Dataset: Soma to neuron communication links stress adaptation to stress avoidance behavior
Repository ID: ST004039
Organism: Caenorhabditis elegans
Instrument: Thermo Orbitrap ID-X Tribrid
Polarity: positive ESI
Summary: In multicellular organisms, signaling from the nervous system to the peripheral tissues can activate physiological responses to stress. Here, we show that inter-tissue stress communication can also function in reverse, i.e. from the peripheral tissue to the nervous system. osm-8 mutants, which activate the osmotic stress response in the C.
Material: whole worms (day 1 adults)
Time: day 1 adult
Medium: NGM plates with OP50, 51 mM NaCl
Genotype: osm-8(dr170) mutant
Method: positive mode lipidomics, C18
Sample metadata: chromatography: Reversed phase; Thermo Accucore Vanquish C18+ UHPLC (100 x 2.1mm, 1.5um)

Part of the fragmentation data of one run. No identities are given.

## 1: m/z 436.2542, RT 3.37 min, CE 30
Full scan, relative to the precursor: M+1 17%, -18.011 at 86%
m/z, rel_int %
74.0967, 94
88.1123, 100
99.0437, 99
120.9602, 79
295.1173, 88
320.8026, 86

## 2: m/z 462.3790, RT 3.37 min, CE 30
m/z, rel_int %
59.0602, 40
72.1043, 37
88.1120, 100
95.0853, 47
97.0642, 51
102.1276, 36
223.0646, 35

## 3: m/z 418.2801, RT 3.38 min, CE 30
m/z, rel_int %
88.1116, 100
99.0443, 66
99.0801, 52
113.0598, 62
153.9631, 46
195.8119, 45
340.2923, 80
373.6823, 47
374.8656, 51

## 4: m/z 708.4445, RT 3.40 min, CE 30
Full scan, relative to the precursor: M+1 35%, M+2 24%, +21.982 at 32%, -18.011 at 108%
m/z, rel_int %
184.0731, 100
438.8763, 3

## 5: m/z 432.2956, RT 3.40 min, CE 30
m/z, rel_int %
88.1119, 100
119.0856, 55
123.0807, 33
241.2866, 22

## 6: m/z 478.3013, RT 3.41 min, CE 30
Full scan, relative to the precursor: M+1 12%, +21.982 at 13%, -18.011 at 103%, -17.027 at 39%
m/z, rel_int %
58.0880, 56
59.0604, 100
88.1120, 68
99.0439, 58
156.8845, 57
204.7930, 55
361.4122, 60
423.7859, 57
428.9261, 59

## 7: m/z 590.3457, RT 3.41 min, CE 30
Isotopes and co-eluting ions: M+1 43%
m/z, rel_int %
88.1122, 27
137.0597, 52
313.2689, 21
449.3266, 100

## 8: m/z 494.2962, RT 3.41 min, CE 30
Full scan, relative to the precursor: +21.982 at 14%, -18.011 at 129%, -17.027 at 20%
m/z, rel_int %
55.5193, 62
57.2473, 66
62.0122, 77
99.0446, 100
101.0592, 69
354.5663, 70

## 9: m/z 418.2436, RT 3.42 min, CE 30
m/z, rel_int %
69.0703, 40
88.1122, 100
101.0589, 42
109.1008, 64
111.0805, 59
266.2568, 61
340.2934, 62
348.0947, 42
368.6857, 42

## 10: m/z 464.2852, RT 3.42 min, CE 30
m/z, rel_int %
58.0658, 31
71.9613, 33
88.1120, 100
101.0608, 32
113.0598, 39
129.9362, 38
329.8018, 33

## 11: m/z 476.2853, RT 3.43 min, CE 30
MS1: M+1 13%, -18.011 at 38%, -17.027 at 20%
m/z, rel_int %
59.0604, 100
88.1120, 42
148.9779, 32
191.2067, 40
419.8484, 35

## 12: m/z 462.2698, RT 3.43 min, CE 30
m/z, rel_int %
88.1123, 100
97.0644, 62
102.1273, 80
113.0597, 58
123.0804, 69
203.9189, 57

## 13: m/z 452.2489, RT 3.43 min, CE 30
m/z, rel_int %
55.0225, 45
89.0595, 84
99.0435, 52
133.0862, 90
239.1496, 100
313.7301, 58

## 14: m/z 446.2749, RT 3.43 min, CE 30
m/z, rel_int %
88.1121, 100
106.0305, 23
114.9080, 26
214.9354, 25
290.0020, 24
309.2003, 24
418.0454, 28

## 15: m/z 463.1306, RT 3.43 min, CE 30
m/z, rel_int %
55.9324, 52
59.0604, 64
88.1120, 70
99.0445, 63
109.1011, 55
144.1020, 79
216.1232, 57
223.0656, 100
299.0651, 57

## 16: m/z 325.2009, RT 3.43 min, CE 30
m/z, rel_int %
109.1012, 77
121.1007, 98
123.0806, 77
169.0859, 100

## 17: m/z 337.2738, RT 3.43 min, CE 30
m/z, rel_int %
60.9455, 80
73.9277, 80
78.9872, 91
97.1009, 100
111.0798, 85
111.1164, 72
300.7307, 68
315.9858, 77
324.3932, 89
337.2754, 85

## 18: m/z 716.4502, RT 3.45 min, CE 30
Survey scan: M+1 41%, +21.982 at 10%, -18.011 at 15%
m/z, rel_int %
184.0732, 100
185.0763, 3
716.4454, 5

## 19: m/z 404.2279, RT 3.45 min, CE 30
m/z, rel_int %
54.9446, 29
88.1121, 100
95.0854, 27
99.0439, 33
113.0594, 35
185.1010, 29

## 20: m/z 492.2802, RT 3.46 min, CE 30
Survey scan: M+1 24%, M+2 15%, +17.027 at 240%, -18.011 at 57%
m/z, rel_int %
88.1119, 65
99.0437, 63
231.8158, 55
363.1697, 100

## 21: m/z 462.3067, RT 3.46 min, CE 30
m/z, rel_int %
59.0605, 90
83.9801, 55
88.1117, 92
97.0646, 64
113.0598, 64
123.1164, 75
144.1019, 100
237.9280, 56
246.2095, 50

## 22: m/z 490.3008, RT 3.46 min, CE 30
m/z, rel_int %
88.1118, 100
97.0644, 54
108.9284, 45
113.0599, 54
192.9592, 40
266.7755, 51
431.0078, 39

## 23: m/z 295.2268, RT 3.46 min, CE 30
m/z, rel_int %
121.0484, 72
123.0805, 83
207.1600, 91
228.9809, 100

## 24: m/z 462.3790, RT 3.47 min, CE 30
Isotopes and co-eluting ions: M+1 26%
m/z, rel_int %
59.0606, 55
88.1119, 100
94.9587, 42
97.0646, 48
99.0439, 45
144.1019, 83
202.1086, 50
208.9065, 33

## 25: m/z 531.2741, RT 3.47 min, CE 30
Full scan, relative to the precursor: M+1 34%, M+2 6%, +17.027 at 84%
m/z, rel_int %
104.1068, 4
119.0853, 100
133.0647, 13
184.0730, 6

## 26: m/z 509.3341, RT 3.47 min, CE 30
m/z, rel_int %
83.0856, 3
95.0852, 4
97.1009, 3
104.1065, 15
184.0734, 29
346.3358, 4
367.2823, 16
368.2875, 100
368.3469, 4
369.2907, 5
448.2775, 6
466.2914, 25

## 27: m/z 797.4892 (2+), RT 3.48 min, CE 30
m/z, rel_int %
166.1604, 12
184.0733, 76
184.1699, 26
185.0782, 10
202.1082, 26
216.1230, 63
285.1816, 11
385.2718, 13
548.3437, 11
589.3719, 11
605.3559, 10
629.3243, 11
646.3975, 9
689.9267, 16
690.4345, 18
797.4896, 100
1296.7710, 9
1410.8059, 9

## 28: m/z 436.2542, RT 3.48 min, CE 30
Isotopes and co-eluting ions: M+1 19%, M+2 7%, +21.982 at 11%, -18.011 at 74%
m/z, rel_int %
99.0442, 100
121.1508, 73
123.1175, 70
123.1337, 76

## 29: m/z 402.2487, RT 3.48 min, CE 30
m/z, rel_int %
74.0963, 58
88.1120, 100
102.1271, 68
109.1010, 66
125.1328, 54
184.0734, 69

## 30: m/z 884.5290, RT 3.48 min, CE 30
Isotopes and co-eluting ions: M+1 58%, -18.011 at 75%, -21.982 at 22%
m/z, rel_int %
184.0732, 100
884.5295, 5
